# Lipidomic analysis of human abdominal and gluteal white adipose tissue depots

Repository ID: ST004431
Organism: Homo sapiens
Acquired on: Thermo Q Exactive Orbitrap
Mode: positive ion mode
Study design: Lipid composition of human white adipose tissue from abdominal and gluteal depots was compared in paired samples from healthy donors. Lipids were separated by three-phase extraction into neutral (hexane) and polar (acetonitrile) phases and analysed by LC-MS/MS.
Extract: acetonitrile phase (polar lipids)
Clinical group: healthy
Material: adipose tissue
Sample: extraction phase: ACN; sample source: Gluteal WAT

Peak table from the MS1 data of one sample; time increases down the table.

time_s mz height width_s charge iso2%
198 352.2465 1.2e5 59 - -
198 344.2286 1.1e5 86 - -
198 594.3777 9.3e4 11 - -
198 429.2621 7.7e4 38 - -
198 667.9820 7.1e4 30 - -
198 513.8897 6.7e4 27 - -
198 401.1757 5.4e4 86 - -
200 375.3225 2.7e5 211 - -
200 334.3316 1.5e5 35 - -
200 683.3679 9.6e4 56 - -
200 492.8854 9.0e4 123 - -
200 373.9004 8.8e4 123 - -
200 447.9048 7.7e4 86 - -
200 290.2774 7.5e4 19 - -
203 372.3475 5.2e5 16 - -
203 454.2927 4.1e5 16 - -
203 313.3664 1.3e5 501 - -
206 453.3251 1.8e5 16 - -
206 426.3234 1.6e5 21 - -
208 777.3834 5.6e5 11 - -
208 786.5263 5.4e5 11 - -
208 839.3720 5.0e5 11 - -
208 760.5790 4.5e5 16 - -
208 756.4878 4.2e5 13 - -
208 583.4164 3.2e5 11 - -
208 385.1788 2.3e5 37 - -
211 421.3526 3.5e5 16 - -
211 443.3351 2.8e5 13 - -
211 489.3989 2.0e5 19 - -
214 758.4951 5.2e5 18 - -
216 682.3646 4.0e5 59 1 -
216 637.3062 2.6e5 59 - -
216 442.2906 2.2e5 99 - -
216 384.7728 2.0e5 96 - -
216 278.8939 1.6e5 245 - -
216 311.2563 1.6e5 43 - -
216 419.7757 1.5e5 91 - -
216 411.1728 8.8e4 75 - -
216 439.8169 7.4e4 299 - -
216 356.3893 7.3e4 51 - -
219 337.2352 4.5e5 8 - -
219 360.3112 3.7e5 11 - -
219 422.3848 1.7e5 13 - -
219 294.8790 1.2e5 152 - -
219 470.3514 7.9e4 46 - -
219 425.3670 6.6e4 91 - -
219 659.5149 6.5e4 56 - -
219 790.5893 6.1e4 43 - -
219 491.1129 5.5e4 62 - -
219 302.2330 4.2e4 19 - -
222 510.3568 1.8e5 27 - -
222 378.3584 1.2e5 22 - -
222 335.2217 7.7e4 16 - -
222 373.9005 7.1e4 120 - -
224 350.3270 5.2e5 27 1 -
224 728.4492 3.2e5 11 - -
224 666.4352 1.2e5 11 - -
224 430.8545 7.2e4 136 - -
224 350.8931 5.5e4 40 - -
224 379.8566 4.9e4 43 - -
224 299.2223 4.8e4 62 - -
224 341.2693 4.8e4 16 - -
227 804.6056 2.2e5 8 - -
227 746.5631 8.5e4 88 - -
227 659.2887 8.3e4 88 - -
227 252.0507 4.4e4 11 - -
230 506.3617 5.5e5 14 1 -
230 760.5798 3.7e5 11 1 -
230 471.4532 2.5e5 11 - -
230 362.8665 1.5e5 139 - -
230 385.1546 5.3e4 43 - -
230 375.8449 5.2e4 32 - -
232 390.3131 2.4e5 13 - -
232 412.2960 1.5e5 11 - -
232 435.3704 1.2e5 24 - -
232 697.4394 1.2e5 16 - -
232 804.5024 7.1e4 46 - -
235 716.5534 5.0e5 11 1 -
235 466.4265 3.7e5 8 - -
235 644.4956 6.7e4 91 - -
235 479.2627 4.4e4 22 - -
238 446.3489 1.4e5 13 - -
238 419.3187 1.2e5 13 - -
238 338.3423 1.1e5 53 - -
238 384.3116 8.2e4 11 - -
238 356.3531 8.1e4 96 - -
238 514.3757 7.5e4 51 - -
238 513.4191 6.6e4 75 - -
238 257.1371 5.1e4 46 - -
238 285.2428 5.1e4 22 - -
238 280.8908 5.1e4 64 - -
238 498.8424 4.3e4 24 - -
238 327.2018 4.2e4 11 - -
241 464.3153 3.2e5 11 - -
241 484.4373 2.4e5 11 - -
241 584.4545 1.1e5 16 - -
241 353.3423 8.4e4 62 - -
241 363.3107 5.7e4 75 - -
241 311.8691 4.5e4 21 - -
243 457.3512 1.3e5 24 - -
243 496.4045 8.8e4 13 - -
246 537.2732 5.4e5 8 - -
246 314.3423 5.0e5 8 - -
246 256.2641 3.8e5 11 - -
246 369.3848 3.3e5 11 - -
246 341.3533 3.0e5 8 - -
246 286.2298 2.4e5 13 - -
246 788.5078 2.4e5 11 - -
246 269.2270 2.0e5 13 - -
246 733.5203 1.7e5 21 2 -
246 650.4408 1.7e5 16 - -
246 417.3020 1.4e5 291 - -
249 298.3475 4.6e5 19 1 -
249 711.5068 3.3e5 13 2 -
249 400.1823 1.4e5 133 - -
249 745.4487 1.4e5 11 - -
249 370.2955 4.6e4 38 - -
251 689.4938 3.6e5 13 2 -
251 428.3746 2.8e5 13 - -
251 391.3426 2.7e5 21 - -
251 440.3150 2.4e5 11 - -
251 341.3057 1.8e5 27 - -
251 499.0798 4.8e4 48 - -
251 558.4185 4.7e4 11 - -
254 667.4806 5.2e5 13 2 -
254 749.4004 3.0e5 13 1 -
254 734.4973 2.5e5 11 - -
254 405.2774 1.9e5 11 - -
254 518.3700 1.3e5 24 - -
254 581.4011 9.4e4 29 - -
254 317.1156 5.8e4 93 - -
254 482.8562 5.7e4 88 - -
254 773.4846 5.3e4 13 - -
254 298.2463 4.8e4 43 - -
257 306.8524 1.8e5 345 - -
259 645.4676 5.6e5 13 2 -
259 354.3374 4.0e5 11 - -
259 371.1022 4.0e5 11 - -
259 326.3060 2.8e5 11 - -
259 385.3795 2.4e5 13 - -
259 270.3162 1.3e5 29 - -
262 376.3196 4.2e5 11 - -
262 336.3267 1.8e5 13 - -
262 352.2466 1.5e5 367 - -
262 408.2866 1.1e5 157 - -
262 505.3547 8.1e4 109 - -
262 414.8683 8.0e4 270 - -
262 325.3108 5.6e4 11 - -
262 328.0820 4.6e4 13 - -
265 427.3902 1.8e5 13 - -
265 324.2176 1.4e5 369 - -
265 359.2054 7.5e4 120 - -
265 368.2204 6.8e4 104 - -
265 365.3462 6.7e4 11 - -
265 370.3690 6.0e4 29 - -
265 414.3217 4.8e4 48 - -
267 256.2641 3.5e5 19 - -
267 423.4319 2.8e5 11 - -
267 802.5227 2.1e5 11 - -
267 372.0668 5.4e4 59 - -
267 450.3224 4.3e4 21 - -
272 391.3423 3.7e5 11 - -
272 282.2797 2.2e5 29 - -
272 598.4451 6.5e4 93 - -
275 546.3542 3.5e5 13 - -
275 734.4969 3.3e5 11 - -
275 434.3202 1.9e5 11 2 -
275 314.3058 1.0e5 16 - -
275 417.8036 6.4e4 40 - -
275 341.2693 5.0e4 27 - -
278 270.2797 3.0e5 13 - -
278 298.3110 1.8e5 16 - -
278 393.2905 1.4e5 16 - -
278 1008.7430 1.0e5 16 - -
278 390.3227 6.3e4 82 - -
280 347.3161 4.5e5 11 - -
280 458.4214 3.2e5 11 - -
280 400.3794 3.1e5 21 1 -
280 363.2933 3.0e5 117 1 -
280 445.2700 3.0e5 11 - -
280 384.3113 1.9e5 8 - -
280 412.3062 1.4e5 11 - -
280 385.2355 9.1e4 80 - -
280 265.2168 5.9e4 67 - -
283 491.3752 5.0e5 16 2 -
283 1146.6973 2.8e5 11 - -
283 259.1697 2.2e5 16 - -
283 712.4546 1.2e5 13 - -
283 964.7161 1.0e5 13 - -
283 804.5035 5.6e4 21 - -
283 572.8478 5.4e4 21 - -
283 306.2431 5.2e4 69 - -
283 642.4715 5.0e4 16 - -
286 469.3625 4.6e5 11 2 -
286 408.3095 2.8e5 19 - -
286 920.6897 1.5e5 13 - -
286 598.4887 1.2e5 19 - -
288 303.2900 3.3e5 11 - -
288 325.2721 1.3e5 16 - -
288 322.1861 6.8e4 107 - -
